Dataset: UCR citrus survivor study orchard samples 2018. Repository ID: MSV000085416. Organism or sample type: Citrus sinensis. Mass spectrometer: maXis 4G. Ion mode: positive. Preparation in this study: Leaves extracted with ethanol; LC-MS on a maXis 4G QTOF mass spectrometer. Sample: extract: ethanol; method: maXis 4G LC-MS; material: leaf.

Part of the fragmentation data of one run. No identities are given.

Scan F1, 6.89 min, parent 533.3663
(533.3668 100%)
(533.2615 1%)
(532.2905 1%)

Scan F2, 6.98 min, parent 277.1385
(277.1379 100%)
(196.1105 28%)
(131.0015 27%)
(275.1629 27%)
(131.0866 26%)
(156.0352 17%)
(221.0322 17%)
(195.1441 17%)
(233.1188 17%)
(192.9656 15%)
(79.0555 15%)
(161.0960 14%)
(273.0568 14%)
(105.0721 14%)
(194.0513 14%)
(116.9867 13%)
(227.0157 13%)
(205.0536 12%)
(91.0555 12%)
(148.1096 12%)
(222.0875 12%)
(232.0271 12%)
(249.0599 12%)
(134.1056 12%)
(151.1462 12%)
(201.1625 12%)
(266.0684 12%)
(99.0446 11%)
(248.0329 11%)
(153.1313 11%)
(196.0186 11%)
(159.0003 10%)
(175.0318 9%)
(204.0668 9%)
(145.0958 9%)
(164.1538 9%)

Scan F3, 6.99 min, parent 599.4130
(599.4133 100%)
(345.2410 16%)
(233.1535 15%)
(89.0594 13%)
(177.1104 13%)
(144.0932 11%)
(165.0908 11%)
(507.3456 11%)
(133.0893 10%)
(275.1580 9%)
(508.3562 9%)
(131.0833 8%)
(143.0830 8%)
(377.2663 8%)
(221.1628 8%)
(221.1366 8%)
(201.1249 8%)
(183.1183 7%)
(167.1074 7%)
(147.0823 6%)
(225.1259 6%)
(128.0612 6%)
(125.0589 6%)
(207.1109 6%)
(229.2177 6%)
(135.0817 6%)
(120.0905 6%)
(171.1157 6%)
(263.1801 6%)
(269.2021 6%)
(449.3023 6%)
(185.1354 6%)
(281.1853 6%)
(141.1637 5%)
(553.2708 5%)
(184.1210 5%)

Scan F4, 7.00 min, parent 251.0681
(251.0707 100%)
(121.1009 16%)
(145.1041 12%)
(161.1312 12%)
(195.0541 11%)
(147.1142 11%)
(170.1057 11%)
(165.0426 11%)
(160.0229 10%)
(98.9762 10%)
(155.0526 9%)
(171.1290 9%)
(123.0813 8%)
(187.0681 8%)
(202.9512 8%)
(149.0128 8%)
(147.0180 8%)
(189.1275 8%)
(107.0865 7%)
(149.0888 7%)
(218.0661 7%)
(234.0449 7%)
(209.1551 7%)
(171.0865 5%)
(137.1647 4%)

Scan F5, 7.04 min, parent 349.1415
(347.1724 100%)
(349.1436 71%)
(293.0560 9%)
(266.1447 8%)
(311.0651 8%)
(156.0373 6%)
(131.0042 6%)
(338.1631 6%)
(203.0238 5%)
(315.1369 4%)
(147.0287 4%)
(85.0299 3%)
(238.1683 3%)
(294.0503 3%)
(313.2791 3%)
(132.0281 3%)
(219.0146 3%)
(317.1709 2%)
(148.0372 2%)
(228.0489 2%)
(200.0361 2%)
(134.9949 2%)
(218.0477 2%)
(295.1919 2%)
(172.0275 2%)
(277.1443 2%)
(233.2136 2%)
(81.0329 2%)
(164.0312 2%)
(171.0886 2%)
(173.0153 2%)
(123.1004 2%)
(324.1348 2%)

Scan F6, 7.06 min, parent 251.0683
(251.0696 100%)
(123.1204 8%)
(155.0599 8%)
(175.1095 7%)
(189.1265 7%)
(137.0643 6%)
(221.0647 6%)
(190.0949 6%)
(233.0699 6%)
(172.0818 6%)
(192.0850 6%)
(217.1904 6%)
(193.0814 6%)
(128.9877 5%)
(150.9711 5%)
(147.9893 4%)
(213.0500 4%)
(114.9472 3%)
(195.0656 3%)

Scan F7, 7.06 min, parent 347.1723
(347.1724 100%)
(131.0011 21%)
(311.0683 18%)
(266.1443 14%)
(125.0582 13%)
(275.1511 13%)
(243.1725 10%)
(293.0547 9%)
(345.1110 8%)
(110.0114 6%)
(327.1257 6%)
(147.1182 6%)
(219.1151 6%)
(317.1891 5%)
(109.0305 5%)
(134.0207 5%)
(229.0797 5%)
(255.0355 5%)
(306.1349 5%)
(133.0674 5%)
(327.1981 5%)
(241.0509 5%)
(330.0722 5%)
(335.0055 5%)
(345.2380 5%)
(95.0487 5%)
(136.9308 5%)
(209.0281 5%)
(233.0816 5%)
(261.1356 5%)
(280.1111 5%)
(158.9971 4%)
(203.0261 4%)
(171.9979 4%)
(329.7206 4%)
(148.0320 4%)

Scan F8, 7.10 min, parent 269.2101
(269.2086 100%)
(107.0873 13%)
(210.0437 10%)
(174.0627 9%)
(136.0023 9%)
(137.0940 9%)
(257.0634 9%)
(118.9863 8%)
(157.0144 8%)
(198.0282 8%)
(205.2055 8%)
(176.0443 8%)
(149.0217 8%)
(249.0953 7%)
(193.1536 7%)
(163.0732 7%)
(213.0536 7%)
(229.2169 7%)
(135.0048 6%)
(222.0969 6%)
(226.8971 6%)
(195.1003 6%)
(151.0855 5%)
(170.9435 5%)
(235.2090 5%)
(181.1232 5%)
(136.0847 4%)

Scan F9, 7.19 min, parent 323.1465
(281.0796 100%)
(323.1480 98%)
(282.0833 39%)
(299.0909 21%)
(239.0723 20%)
(297.1142 17%)
(241.0485 14%)
(275.0546 10%)
(227.0679 10%)
(271.0977 10%)
(185.0565 7%)
(285.1100 7%)
(290.0788 7%)
(253.1144 7%)
(241.0863 6%)
(300.0909 6%)
(229.0523 5%)
(251.1638 5%)
(96.0537 5%)
(215.0664 5%)
(253.8409 5%)
(195.0607 4%)
(321.2431 4%)
(209.1155 4%)
(221.0517 4%)
(238.0034 4%)
(203.0395 4%)
(305.2653 4%)
(81.0510 4%)
(183.0812 4%)
(220.1785 4%)
(273.1578 4%)
(225.0587 4%)
(265.0869 4%)
(169.0724 4%)
(283.2189 4%)

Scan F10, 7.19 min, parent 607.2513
(349.1419 100%)
(607.2581 37%)
(350.1482 15%)
(346.2477 11%)
(547.2230 9%)
(519.2384 8%)
(604.2668 7%)
(283.2205 7%)
(547.2615 7%)
(579.2714 7%)
(345.2408 6%)
(459.6588 5%)
(445.1979 5%)
(433.1535 4%)
(459.1960 4%)
(418.1865 4%)
(282.0794 4%)
(335.1902 4%)
(347.2600 4%)
(281.0875 4%)
(564.2524 4%)
(476.1585 4%)
(295.2045 3%)
(447.3147 3%)
(433.2094 3%)
(247.2449 3%)
(269.0319 3%)
(369.0096 3%)
(528.2219 3%)
(263.0691 3%)
(422.1314 3%)
(446.1739 3%)
(499.2449 3%)
(334.0243 3%)
(349.2102 3%)
(331.0525 3%)

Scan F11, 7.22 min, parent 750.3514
(750.3433 100%)
(637.3008 80%)
(638.3000 46%)
(447.1743 21%)
(549.2515 17%)
(577.2817 12%)
(463.2181 11%)
(706.3569 11%)
(639.3060 11%)
(476.2126 9%)
(477.2238 9%)
(239.1582 8%)
(265.0833 8%)
(550.2518 8%)
(433.1691 7%)
(461.1909 7%)
(578.2655 7%)
(706.4048 6%)
(605.2688 6%)
(631.2593 6%)
(462.2110 6%)
(346.0345 6%)
(530.2661 5%)
(531.2211 5%)
(295.1980 5%)
(376.1701 5%)
(521.2239 5%)
(260.0945 5%)
(536.2529 5%)
(669.2689 5%)
(507.2130 5%)
(601.2350 5%)
(609.2617 5%)
(403.0849 5%)
(403.1274 5%)
(478.2281 5%)

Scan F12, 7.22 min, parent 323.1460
(323.1484 100%)
(281.0784 68%)
(299.0888 20%)
(211.0786 12%)
(241.0507 10%)
(290.0837 10%)
(282.0842 10%)
(239.0732 8%)
(213.0513 7%)
(255.0642 7%)
(305.2702 7%)
(253.0864 6%)
(297.1172 6%)
(165.0723 5%)
(260.0964 5%)
(183.0793 5%)
(321.1359 4%)
(189.0499 4%)
(231.0328 4%)
(310.0961 4%)
(187.0480 3%)
(290.0391 3%)
(212.0813 3%)
(307.9543 3%)
(134.0587 3%)
(229.0491 3%)
(311.0716 3%)
(107.0860 3%)
(132.9876 3%)
(207.0648 3%)
(127.0564 3%)
(174.0749 3%)
(181.0856 3%)
(285.0302 3%)
(172.0198 3%)
(189.0806 3%)

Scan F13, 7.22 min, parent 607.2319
(349.1416 100%)
(350.1455 20%)
(283.2256 10%)
(351.1520 7%)
(244.1725 6%)
(281.0807 6%)
(259.0912 4%)
(229.0844 3%)
(557.3123 3%)
(345.2410 3%)
(387.1169 3%)
(388.1130 3%)
(126.0614 3%)
(211.0968 3%)
(385.1387 3%)
(243.1660 3%)
(125.0617 2%)
(284.1313 2%)
(319.2471 2%)
(329.1774 2%)
(360.1730 2%)
(346.2397 2%)
(349.0868 2%)
(428.2104 2%)
(479.1889 2%)
(242.0466 2%)
(605.2176 2%)
(389.1825 2%)
(194.0483 2%)
(217.1055 2%)
(441.1114 2%)
(109.1008 2%)
(237.1432 2%)
(280.0091 2%)
(327.1418 2%)
(499.1727 2%)

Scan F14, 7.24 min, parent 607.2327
(349.1432 100%)
(350.1508 17%)
(281.0793 12%)
(243.1739 8%)
(244.1837 4%)
(345.2387 4%)
(491.2457 4%)
(346.2426 3%)
(195.0388 3%)
(299.1338 3%)
(416.1579 3%)
(275.0752 3%)
(579.2554 3%)
(463.2484 3%)
(532.8683 3%)
(163.1497 3%)
(347.2219 3%)
(459.2136 3%)
(81.0693 3%)
(309.1281 3%)
(590.7093 3%)
(396.0195 3%)
(415.0775 3%)
(419.2517 3%)
(444.8795 2%)
(478.4388 2%)
(447.1814 2%)
(133.1071 2%)
(283.2380 2%)
(406.0729 2%)
(454.9402 2%)
(470.0138 2%)
(213.0518 2%)
(177.0484 2%)
(330.1068 2%)
(371.7622 2%)

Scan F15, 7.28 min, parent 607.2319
(349.1420 100%)
(565.2504 21%)
(539.3158 16%)
(350.1495 12%)
(537.2538 7%)
(566.2465 6%)
(281.0729 6%)
(349.0562 6%)
(125.0571 5%)
(345.2348 5%)
(449.2013 4%)
(605.3723 4%)
(194.0543 4%)
(547.2390 4%)
(462.1981 4%)
(604.2506 4%)
(390.1709 4%)
(243.1809 3%)
(567.2449 3%)
(386.1071 3%)
(327.2523 3%)
(460.1957 3%)
(473.2289 3%)
(157.1007 3%)
(157.0143 3%)
(323.7377 3%)
(140.0699 3%)
(157.9894 3%)
(491.2214 3%)
(276.1044 3%)
(237.0661 3%)
(259.1015 3%)
(346.2444 3%)
(405.2246 3%)
(605.2381 3%)
(571.1395 3%)

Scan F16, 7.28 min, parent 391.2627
(389.1254 100%)
(278.1505 77%)
(349.1442 45%)
(331.0798 39%)
(389.2682 25%)
(359.0769 21%)
(130.9999 18%)
(133.0906 18%)
(374.1054 15%)
(156.0407 13%)
(350.1481 13%)
(239.1445 13%)
(356.0885 13%)
(331.2052 11%)
(191.0219 11%)
(167.1058 11%)
(337.2021 10%)
(285.1405 10%)
(163.1168 10%)
(273.1631 10%)
(361.1754 10%)
(373.2426 10%)
(118.0906 9%)
(208.0077 9%)
(157.0985 9%)
(344.1563 9%)
(203.1067 9%)
(313.0692 9%)
(332.0839 9%)
(149.0934 9%)
(209.1348 9%)
(277.1919 9%)
(97.1041 8%)
(293.0538 8%)
(332.2260 8%)
(343.0845 8%)

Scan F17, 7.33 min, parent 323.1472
(281.0803 100%)
(323.1494 100%)
(321.2404 19%)
(275.2008 18%)
(239.0684 18%)
(282.0878 17%)
(183.0822 17%)
(297.1128 16%)
(107.0867 14%)
(299.0907 14%)
(213.0540 10%)
(185.0557 9%)
(290.0812 9%)
(285.1196 8%)
(259.0960 8%)
(225.0959 8%)
(255.0608 8%)
(294.0741 7%)
(203.0343 7%)
(201.0463 7%)
(211.0754 6%)
(180.1095 6%)
(181.0681 6%)
(271.1028 6%)
(233.0331 6%)
(321.1324 6%)
(272.0706 6%)
(151.0962 5%)
(229.0838 5%)
(253.0830 5%)
(277.2079 5%)
(303.2296 5%)
(181.8221 5%)
(241.0735 5%)
(105.0683 5%)
(261.0478 5%)

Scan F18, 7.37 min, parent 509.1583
(281.0804 100%)
(251.0680 60%)
(195.0022 21%)
(252.0719 8%)
(507.2787 8%)
(300.0923 7%)
(269.0809 5%)
(282.0889 5%)
(299.0957 5%)
(506.2603 5%)
(506.8616 5%)
(507.2365 4%)
(506.3009 4%)
(270.0783 4%)
(259.1001 4%)
(135.0816 4%)
(371.1103 4%)
(401.1125 4%)
(312.3202 3%)
(322.9799 3%)
(283.2296 3%)
(359.1207 3%)
(234.0287 3%)
(277.2201 3%)
(270.9563 3%)
(153.0907 3%)
(252.9914 3%)
(205.1311 3%)
(281.7460 3%)
(83.0856 3%)
(236.0466 3%)
(466.2279 3%)
(99.0794 3%)
(147.1229 3%)
(154.0973 2%)
(196.0320 2%)

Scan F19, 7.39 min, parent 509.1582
(507.2720 100%)
(251.0669 71%)
(195.0036 70%)
(281.0797 69%)
(282.0907 35%)
(313.2747 29%)
(299.0954 25%)
(252.0693 13%)
(259.0937 13%)
(371.1171 13%)
(386.1115 13%)
(314.2764 11%)
(280.1268 10%)
(287.1164 10%)
(313.1513 9%)
(269.0764 9%)
(445.0949 9%)
(305.0802 8%)
(355.0733 8%)
(372.1197 8%)
(264.2056 8%)
(506.8789 8%)
(265.0837 7%)
(330.1087 7%)
(371.1689 7%)
(171.9755 7%)
(349.2782 7%)
(507.3254 7%)
(155.9944 7%)
(506.2616 7%)
(176.9935 6%)
(241.1159 6%)
(344.1153 6%)
(140.0761 6%)
(229.0866 6%)
(299.0190 6%)

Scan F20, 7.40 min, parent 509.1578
(281.0781 100%)
(251.0693 48%)
(195.0017 43%)
(507.2674 32%)
(299.0850 19%)
(313.2721 13%)
(282.0784 12%)
(269.0799 11%)
(314.2759 8%)
(507.3328 8%)
(283.2207 7%)
(300.0802 6%)
(363.0953 6%)
(187.0392 6%)
(443.1972 5%)
(199.1162 5%)
(113.1333 5%)
(309.1323 5%)
(252.0685 5%)
(285.1320 5%)
(343.2933 5%)
(418.2107 5%)
(296.2347 5%)
(392.1107 5%)
(121.0967 5%)
(272.0541 5%)
(281.0276 5%)
(285.0417 4%)
(303.0446 4%)
(342.1393 4%)
(125.1330 4%)
(145.0515 4%)
(165.1239 4%)
(271.0807 4%)
(384.7461 4%)
(270.0466 4%)

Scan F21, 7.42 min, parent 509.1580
(281.0784 100%)
(251.0677 72%)
(195.0064 22%)
(282.0836 20%)
(299.0896 13%)
(269.0768 11%)
(401.1132 10%)
(252.0778 9%)
(300.1026 7%)
(507.2748 7%)
(386.1134 6%)
(405.6563 5%)
(507.3107 5%)
(250.1121 4%)
(249.0750 4%)
(111.1180 4%)
(499.1488 4%)
(428.1203 4%)
(229.0856 4%)
(392.1265 4%)
(197.1346 4%)
(364.0874 4%)
(375.2185 4%)
(319.1942 3%)
(506.3337 3%)
(430.6566 3%)
(142.0635 3%)
(282.1171 3%)
(285.0425 3%)
(416.1111 3%)
(419.0931 3%)
(130.0488 3%)
(260.0509 3%)
(269.1096 3%)
(245.1302 3%)
(395.1904 3%)

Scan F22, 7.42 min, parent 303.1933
(303.1955 100%)
(290.0805 56%)
(281.0783 16%)
(241.1433 14%)
(263.9757 13%)
(291.2463 13%)
(161.9644 12%)
(272.0683 11%)
(161.0351 10%)
(211.1185 9%)
(187.0387 9%)
(147.0630 9%)
(271.1221 9%)
(89.0571 8%)
(259.0685 8%)
(200.0423 7%)
(201.0893 7%)
(291.0881 7%)
(172.9508 7%)
(181.0555 7%)
(182.0155 7%)
(175.0380 6%)
(289.0515 6%)
(181.1192 6%)
(229.0215 6%)
(139.0070 6%)
(227.1265 6%)
(259.0978 6%)
(230.0930 6%)
(239.2331 6%)
(193.0829 5%)
(201.1591 5%)
(132.0791 5%)
(242.9983 5%)
(255.0020 5%)
(229.0800 5%)

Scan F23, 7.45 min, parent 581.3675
(581.3689 100%)
(265.2579 10%)
(339.2919 9%)
(350.1494 8%)
(357.3023 8%)
(266.2612 7%)
(345.0961 7%)
(349.1382 6%)
(323.1483 4%)
(358.3004 4%)
(579.2624 4%)
(121.1000 3%)
(327.1578 3%)
(267.1206 3%)
(349.1867 2%)
(347.1594 2%)
(413.1943 2%)
(260.1035 2%)
(340.3028 2%)
(321.1394 2%)
(451.2029 2%)
(202.0784 2%)
(492.2541 2%)
(433.1262 2%)
(561.3854 2%)
(175.1516 2%)
(220.0560 2%)
(322.1977 2%)
(351.1466 2%)
(155.1372 2%)
(565.3194 2%)
(111.0411 2%)
(321.1986 2%)
(271.0668 2%)
(284.0694 2%)
(326.1515 2%)

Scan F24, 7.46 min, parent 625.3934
(625.3932 100%)
(622.0302 22%)
(607.2590 14%)
(622.2753 11%)
(547.2370 10%)
(608.2590 8%)
(623.2589 7%)
(225.1333 5%)
(458.1834 4%)
(322.2125 4%)
(459.1788 3%)
(323.1016 3%)
(605.2416 3%)
(394.1705 3%)
(518.1920 3%)
(358.1549 3%)
(502.2366 3%)
(133.0884 3%)
(386.1474 3%)
(431.1901 3%)
(548.2413 3%)
(193.0852 3%)
(454.1781 3%)
(238.0786 3%)
(283.9843 3%)
(403.1902 3%)
(513.2698 3%)
(476.2392 3%)
(535.2191 3%)
(623.3146 3%)
(412.1542 2%)
(514.1249 2%)
(608.2099 2%)
(153.1445 2%)
(270.9922 2%)
(285.1386 2%)

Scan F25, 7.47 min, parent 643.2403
(643.2415 100%)
(569.2050 93%)
(570.2040 43%)
(541.2103 43%)
(543.2039 17%)
(453.1549 17%)
(571.2046 16%)
(467.1710 16%)
(441.1904 15%)
(469.1874 15%)
(468.1806 14%)
(542.2095 12%)
(641.2982 12%)
(481.1453 11%)
(454.1599 11%)
(597.2048 11%)
(439.1356 9%)
(470.1872 9%)
(440.1763 8%)
(598.1973 8%)
(496.1773 8%)
(442.1973 8%)
(482.1555 8%)
(441.1429 7%)
(615.2429 7%)
(440.1391 7%)
(501.2077 6%)
(572.2101 6%)
(454.1948 6%)
(514.1859 6%)
(623.2490 5%)
(587.2506 5%)
(411.1465 5%)
(640.2954 5%)
(456.1833 5%)
(349.1490 4%)

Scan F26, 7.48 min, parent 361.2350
(361.2376 100%)
(359.1087 47%)
(229.0842 21%)
(321.0768 15%)
(123.0811 13%)
(278.1406 13%)
(145.0560 12%)
(129.0918 10%)
(293.1063 10%)
(315.0287 10%)
(338.9841 10%)
(350.0544 10%)
(295.0797 9%)
(206.1271 9%)
(241.0218 9%)
(340.3426 9%)
(197.9310 9%)
(227.0714 8%)
(251.0979 8%)
(259.1047 8%)
(345.1533 8%)
(170.1173 8%)
(283.2596 8%)
(343.1871 8%)
(359.2448 8%)
(124.0163 7%)
(270.0836 7%)
(227.0990 7%)
(340.3154 7%)
(343.0664 7%)
(344.0864 7%)
(153.0521 7%)
(125.0166 7%)
(175.0552 6%)
(326.0459 6%)
(326.0750 6%)

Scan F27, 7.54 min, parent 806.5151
(806.5170 100%)
(778.5183 9%)
(665.4368 6%)
(666.4482 4%)
(672.4051 3%)
(779.5320 3%)
(513.2651 3%)
(552.3477 2%)
(483.2433 2%)
(447.3349 2%)
(518.3680 2%)
(580.3605 2%)
(631.4554 2%)
(597.3782 2%)
(405.2792 2%)
(625.4452 2%)
(336.2634 2%)
(335.2549 2%)
(482.3216 2%)
(419.1916 2%)
(588.3680 2%)
(292.2000 2%)
(608.2597 2%)
(411.7476 1%)
(595.3983 1%)
(397.1027 1%)
(647.4234 1%)
(258.1577 1%)
(536.3422 1%)
(780.5421 1%)
(623.3984 1%)
(327.0665 1%)
(576.2394 1%)
(462.2587 1%)
(604.3745 1%)
(707.4802 1%)

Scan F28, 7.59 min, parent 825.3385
(153.0189 100%)
(517.2267 71%)
(518.2287 26%)
(365.2170 15%)
(316.0587 13%)
(315.0513 12%)
(197.0287 10%)
(559.2383 10%)
(627.2713 9%)
(154.0204 8%)
(366.2169 7%)
(645.2684 7%)
(225.0210 6%)
(223.0062 6%)
(164.0485 5%)
(147.0632 5%)
(365.1549 5%)
(85.0283 5%)
(317.0633 5%)
(513.2857 4%)
(349.0396 4%)
(164.9984 4%)
(519.2291 4%)
(129.0528 4%)
(263.0543 4%)
(177.0182 4%)
(391.1899 4%)
(646.2702 4%)
(541.2344 3%)
(255.0295 3%)
(231.0278 3%)
(301.0332 3%)
(529.2271 3%)
(219.0262 3%)
(287.0594 3%)
(679.2867 3%)

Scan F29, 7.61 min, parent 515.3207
(515.3223 100%)
(259.0973 19%)
(513.2737 18%)
(513.7704 16%)
(367.1735 8%)
(374.1583 8%)
(317.1810 4%)
(260.1046 4%)
(331.1514 3%)
(385.1918 3%)
(219.0532 3%)
(349.1679 3%)
(335.2636 3%)
(287.1224 2%)
(251.0936 2%)
(138.1394 2%)
(512.8168 2%)
(294.1697 2%)
(511.1551 2%)
(432.2615 2%)
(223.1029 2%)
(229.0520 2%)
(388.2124 2%)
(342.2103 2%)
(131.0977 1%)
(194.0690 1%)
(195.0969 1%)
(203.0494 1%)
(229.1510 1%)
(319.1913 1%)
(354.1742 1%)
(269.0087 1%)
(237.1048 1%)
(255.1215 1%)
(354.1331 1%)
(409.0947 1%)

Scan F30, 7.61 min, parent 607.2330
(349.1413 100%)
(350.1482 20%)
(379.2807 8%)
(432.1967 6%)
(346.2418 6%)
(281.0754 5%)
(243.1698 5%)
(123.0811 5%)
(605.2476 5%)
(605.2995 5%)
(550.2549 4%)
(345.2443 4%)
(347.2426 4%)
(303.0949 4%)
(301.0730 4%)
(244.1693 4%)
(379.1834 4%)
(351.0834 3%)
(513.2654 3%)
(547.2310 3%)
(539.2629 3%)
(245.0459 3%)
(361.2398 3%)
(370.0669 3%)
(181.0593 3%)
(301.2311 3%)
(380.1728 3%)
(350.0763 3%)
(483.6901 3%)
(238.0532 2%)
(459.1841 2%)
(463.2518 2%)
(475.8376 2%)
(380.2740 2%)
(604.2889 2%)
(149.0027 2%)

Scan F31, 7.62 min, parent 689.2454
(643.2052 100%)
(644.2075 78%)
(615.2064 36%)
(689.2491 30%)
(645.2078 30%)
(602.2367 29%)
(539.1910 26%)
(361.2415 24%)
(527.1563 20%)
(483.1668 20%)
(616.2106 20%)
(537.1785 17%)
(603.2418 12%)
(540.1948 11%)
(528.1592 11%)
(485.1633 11%)
(529.2045 10%)
(428.1830 10%)
(510.1568 10%)
(427.1755 10%)
(570.1780 9%)
(253.1299 9%)
(456.1709 9%)
(617.2094 9%)
(500.1549 9%)
(646.2043 9%)
(499.1590 8%)
(557.1978 8%)
(523.1595 8%)
(495.1608 8%)
(541.1699 8%)
(362.2390 8%)
(604.2291 8%)
(429.1867 8%)
(484.1677 8%)
(498.1429 7%)

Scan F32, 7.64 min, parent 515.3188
(515.3183 100%)
(513.2704 65%)
(513.7737 31%)
(259.0979 28%)
(367.1791 26%)
(374.1629 21%)
(229.0801 8%)
(211.0667 6%)
(320.1158 6%)
(513.3528 5%)
(374.6549 5%)
(251.0921 4%)
(331.1604 4%)
(348.9945 4%)
(512.3070 4%)
(229.0528 4%)
(317.1863 4%)
(161.1443 4%)
(385.1964 4%)
(146.1075 4%)
(183.0618 4%)
(455.1064 4%)
(504.7743 4%)
(229.1073 3%)
(260.1051 3%)
(293.1039 3%)
(87.0427 3%)
(261.1190 3%)
(309.0423 3%)
(395.1942 3%)
(85.1045 3%)
(264.1074 3%)
(267.1207 3%)
(280.1531 3%)
(388.1944 3%)
(240.0594 3%)

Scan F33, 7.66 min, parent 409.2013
(353.1400 100%)
(409.2035 65%)
(153.0180 47%)
(335.1295 43%)
(267.0688 21%)
(255.0615 17%)
(341.1364 16%)
(354.1415 13%)
(336.1379 13%)
(201.0527 12%)
(201.1319 11%)
(285.0737 10%)
(185.0562 9%)
(209.0625 8%)
(227.1169 8%)
(280.0717 8%)
(199.0782 7%)
(243.0651 6%)
(297.0760 6%)
(179.0315 6%)
(313.1835 6%)
(123.0448 6%)
(353.1028 6%)
(179.0906 6%)
(139.0400 5%)
(173.0576 5%)
(194.0681 5%)
(201.0957 5%)
(256.0763 5%)
(124.9917 5%)
(159.0427 5%)
(287.0735 5%)
(213.0503 5%)
(227.0636 4%)
(264.8953 4%)
(299.0869 4%)

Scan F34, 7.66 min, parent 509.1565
(281.0790 100%)
(251.0676 74%)
(269.0767 24%)
(282.0841 21%)
(290.0845 11%)
(265.0858 10%)
(507.3006 9%)
(252.0696 9%)
(299.0955 8%)
(323.1013 8%)
(506.2303 7%)
(270.0902 7%)
(367.1815 7%)
(229.1434 6%)
(506.3149 6%)
(137.0651 6%)
(371.1291 5%)
(507.2118 5%)
(168.1099 5%)
(300.0889 5%)
(316.9632 5%)
(338.1373 5%)
(297.0693 5%)
(433.3230 5%)
(298.0158 4%)
(335.1540 4%)
(427.6828 4%)
(201.0072 4%)
(268.0769 4%)
(494.3161 4%)
(506.2853 4%)
(145.0258 4%)
(159.0301 4%)
(188.1058 4%)
(203.1814 4%)
(215.0578 4%)

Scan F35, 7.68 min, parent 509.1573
(281.0780 100%)
(251.0682 40%)
(299.0890 17%)
(282.0776 13%)
(506.2349 11%)
(269.0803 9%)
(507.1772 8%)
(283.0827 6%)
(281.0424 6%)
(339.2895 6%)
(507.3210 5%)
(229.0897 5%)
(263.0320 4%)
(183.0831 4%)
(506.3165 4%)
(213.0589 4%)
(259.0921 4%)
(267.0955 4%)
(155.0714 4%)
(374.1662 4%)
(434.1263 4%)
(494.0490 4%)
(190.1416 3%)
(312.0885 3%)
(326.0046 3%)
(457.7488 3%)
(133.0975 3%)
(195.0351 3%)
(239.2020 3%)
(491.3008 3%)
(434.3812 3%)
(219.1160 3%)
(472.0689 3%)
(134.0576 3%)
(149.0760 3%)
(372.0315 3%)

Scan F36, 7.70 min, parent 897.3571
(589.2451 100%)
(153.0185 84%)
(590.2494 30%)
(195.0112 20%)
(349.0381 19%)
(613.2432 19%)
(193.0151 19%)
(315.0488 17%)
(591.2480 15%)
(177.0188 14%)
(223.0058 13%)
(195.0307 13%)
(251.0423 12%)
(717.2976 11%)
(403.0547 11%)
(277.0217 10%)
(283.0255 8%)
(281.0667 7%)
(520.2881 7%)
(154.0239 7%)
(331.0327 6%)
(502.2383 6%)
(601.2512 6%)
(631.2615 6%)
(404.0464 6%)
(614.2685 6%)
(589.1275 6%)
(224.0236 6%)
(656.2535 6%)
(207.0123 6%)
(389.1216 6%)
(286.0485 5%)
(85.1042 5%)
(385.0256 5%)
(699.2679 5%)
(341.2993 5%)

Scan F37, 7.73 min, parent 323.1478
(323.1450 100%)
(281.0794 89%)
(282.0843 25%)
(239.0686 23%)
(299.0917 17%)
(255.0690 14%)
(213.0549 14%)
(225.0924 13%)
(290.0760 12%)
(183.0797 11%)
(297.1111 11%)
(228.0431 10%)
(285.1105 10%)
(253.0892 9%)
(317.0536 9%)
(263.0623 8%)
(81.0684 8%)
(241.0952 8%)
(302.1568 8%)
(145.0993 7%)
(157.0712 7%)
(257.1106 7%)
(272.0636 7%)
(242.0938 7%)
(239.9732 6%)
(203.0907 6%)
(237.0257 6%)
(259.0941 6%)
(261.2168 6%)
(269.1210 6%)
(177.1247 6%)
(114.0036 6%)
(227.0652 6%)
(121.0626 6%)
(223.0950 6%)
(125.0948 5%)

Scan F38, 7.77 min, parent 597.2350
(597.2363 100%)
(553.2394 41%)
(525.2520 28%)
(165.0941 27%)
(554.2606 22%)
(221.1566 20%)
(475.2131 18%)
(464.2203 17%)
(465.1862 17%)
(465.2246 16%)
(507.2415 16%)
(157.1010 15%)
(181.1277 13%)
(493.2179 13%)
(451.2113 13%)
(203.1469 12%)
(301.2100 12%)
(491.2547 11%)
(394.1849 11%)
(526.2557 10%)
(281.0781 10%)
(253.1228 10%)
(263.1081 10%)
(463.2094 10%)
(145.1031 9%)
(420.2040 9%)
(595.3798 9%)
(297.1178 9%)
(476.2032 9%)
(345.2369 9%)
(380.2020 9%)
(419.1841 9%)
(229.0851 9%)
(191.2249 9%)
(202.0757 8%)
(182.0968 8%)

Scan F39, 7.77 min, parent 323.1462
(323.1475 100%)
(281.0818 80%)
(239.0678 12%)
(297.1091 11%)
(299.0897 9%)
(227.0719 9%)
(282.0861 9%)
(175.0383 8%)
(321.1294 7%)
(120.0954 7%)
(285.1116 7%)
(299.0593 7%)
(259.0919 6%)
(183.0855 6%)
(271.0953 6%)
(311.1301 6%)
(193.0810 5%)
(232.0447 5%)
(173.0568 5%)
(229.0854 5%)
(237.1449 5%)
(269.0786 5%)
(229.0586 5%)
(310.3194 5%)
(227.0127 5%)
(123.1220 4%)
(157.0168 4%)
(193.0519 4%)
(199.0412 4%)
(210.0648 4%)
(302.1714 4%)
(267.0216 4%)
(107.9265 4%)
(142.0938 4%)
(305.2235 4%)
(213.0490 4%)

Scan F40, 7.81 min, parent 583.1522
(583.1544 100%)
(314.0829 35%)
(568.1340 26%)
(315.0862 13%)
(327.1642 12%)
(323.1490 10%)
(329.2458 9%)
(569.1276 9%)
(297.1025 8%)
(355.1317 8%)
(227.0603 8%)
(313.0901 8%)
(525.1135 7%)
(80.0554 7%)
(466.1190 7%)
(163.0429 6%)
(281.0832 5%)
(322.1789 5%)
(255.0633 5%)
(265.0028 5%)
(560.1798 5%)
(285.1194 5%)
(329.2104 5%)
(538.1375 5%)
(326.2545 5%)
(526.2582 5%)
(147.1197 5%)
(204.1876 5%)
(209.1553 5%)
(217.0569 5%)
(224.2221 5%)
(271.0709 5%)
(304.0606 5%)
(514.0397 5%)
(552.1013 5%)
(275.0833 5%)
